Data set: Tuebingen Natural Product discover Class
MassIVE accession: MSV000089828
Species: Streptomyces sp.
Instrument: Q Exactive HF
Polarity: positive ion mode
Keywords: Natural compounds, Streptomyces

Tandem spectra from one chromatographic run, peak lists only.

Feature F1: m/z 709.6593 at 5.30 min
[58.0657,13],[91.0546,33],[240.2681,21],[332.3304,100]

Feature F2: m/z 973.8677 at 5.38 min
[91.0546,28],[240.2681,19],[332.3304,100]

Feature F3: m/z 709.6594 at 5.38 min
[58.0657,14],[91.0546,35],[240.2681,20],[332.3304,100]

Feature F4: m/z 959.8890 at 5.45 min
[91.0546,29],[240.2682,19],[332.3305,100]

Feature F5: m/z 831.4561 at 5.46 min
[264.0950,7],[322.1476,5],[335.1317,7],[393.1848,6],[402.1732,5],[406.1678,5],[413.1880,5],[459.1954,85],[461.2108,11],[464.2260,6],[512.2209,5],[530.2326,65],[532.2478,8],[559.2436,5],[587.2535,10],[601.2697,100],[603.2816,9],[630.2855,5],[671.3718,13],[689.3822,14],[701.3242,5],[742.4109,14],[760.4207,14],[813.4472,51],[831.4575,91]

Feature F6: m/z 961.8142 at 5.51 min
[91.0546,35],[240.2681,22],[332.3303,100]

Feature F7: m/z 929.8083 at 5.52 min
[91.0545,35],[240.2681,22],[332.3303,100]

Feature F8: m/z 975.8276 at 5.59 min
[91.0546,28],[240.2683,18],[332.3306,100]

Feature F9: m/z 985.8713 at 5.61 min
[91.0546,33],[268.2997,21],[360.3618,100]

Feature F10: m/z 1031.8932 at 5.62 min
[91.0546,28],[268.2994,20],[360.3618,100]

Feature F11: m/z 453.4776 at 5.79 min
[57.0705,10],[71.0861,8],[74.0970,16],[75.1002,6],[85.1014,5],[89.0600,7],[95.0859,5],[226.2529,5],[240.2318,79],[268.2631,100],[436.4516,7],[453.4750,76]

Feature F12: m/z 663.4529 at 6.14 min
[57.0705,23],[327.0773,38],[383.1400,47],[439.2024,58],[495.2648,100],[551.3275,39],[607.3901,9]

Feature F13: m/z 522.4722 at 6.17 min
[57.0705,16],[74.0969,100]

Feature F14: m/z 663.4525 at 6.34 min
[55.0284,4],[57.0705,24],[327.0773,37],[383.1397,50],[439.2022,67],[495.2646,100],[551.3276,41],[607.3914,9],[663.4623,22]

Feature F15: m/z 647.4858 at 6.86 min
[74.0969,19],[207.0991,12],[218.7652,5],[263.1253,12],[313.2726,5],[519.3649,100],[519.4542,4],[559.3935,5]

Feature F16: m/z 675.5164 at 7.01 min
[79.0160,14],[95.0107,9],[138.0287,71],[139.0364,13],[155.0309,11],[181.0465,9],[198.0500,25],[211.0575,100],[225.0727,14],[267.1192,40],[295.1522,20],[321.1665,22],[322.1744,20],[335.1822,45],[351.2130,9],[363.2125,9],[377.2652,12],[420.2834,48],[433.2906,91],[447.3064,15],[461.3221,11],[475.3356,11],[503.3648,19],[521.3764,9],[533.3809,28],[573.4119,35],[657.5030,43],[675.5148,41]

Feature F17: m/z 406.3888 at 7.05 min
[57.0705,12],[74.0969,100],[303.3179,6]

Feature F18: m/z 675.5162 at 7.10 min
[207.0989,15],[263.1250,12],[339.2888,6],[545.3805,100],[657.5047,5],[675.5197,4]

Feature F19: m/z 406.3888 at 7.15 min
[57.0705,12],[74.0970,100],[303.3059,5],[303.3404,10]

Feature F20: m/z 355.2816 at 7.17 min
[91.0575,11],[218.1075,25],[285.0098,5],[303.3297,6],[355.2814,100]

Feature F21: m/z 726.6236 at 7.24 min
[57.0706,12],[74.0970,100],[218.4006,19],[303.3159,5]

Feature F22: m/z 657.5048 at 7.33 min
[73.0543,4],[74.0969,3],[190.9171,3],[239.1227,3],[303.3370,10],[319.2240,22],[375.2475,13],[657.5057,100]

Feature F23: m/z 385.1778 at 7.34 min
[89.9196,5],[178.8842,5],[279.2650,5],[282.2026,6],[300.8406,6],[303.3096,7],[303.3422,8],[385.1779,100]

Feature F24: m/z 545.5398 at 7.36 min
[71.0497,26],[107.0201,3],[475.4975,45],[545.5402,100]

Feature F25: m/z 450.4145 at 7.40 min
[57.0704,13],[74.0969,100],[221.1579,13]

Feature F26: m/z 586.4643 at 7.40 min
[57.0705,26],[74.0969,100],[250.0626,10],[306.1247,28],[362.1870,41],[418.2497,58],[474.3123,100],[530.3745,21]

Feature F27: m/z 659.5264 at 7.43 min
[57.0705,14],[74.0970,62],[219.9496,6],[282.1614,4],[306.1230,13],[362.1874,29],[418.2498,54],[474.3126,100],[530.3754,52],[586.4370,28],[659.5210,18]

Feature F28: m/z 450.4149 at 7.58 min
[57.0706,11],[74.0970,100],[75.0128,4],[99.1349,4],[151.8503,5],[220.0269,14],[220.0527,11],[303.3280,7]

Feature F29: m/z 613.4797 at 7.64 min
[74.0970,37],[80.0622,6],[85.0979,7],[96.0163,6],[220.2806,19],[268.8410,7],[613.4801,100]

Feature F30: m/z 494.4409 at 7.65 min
[57.0704,12],[74.0969,100],[363.4256,6]
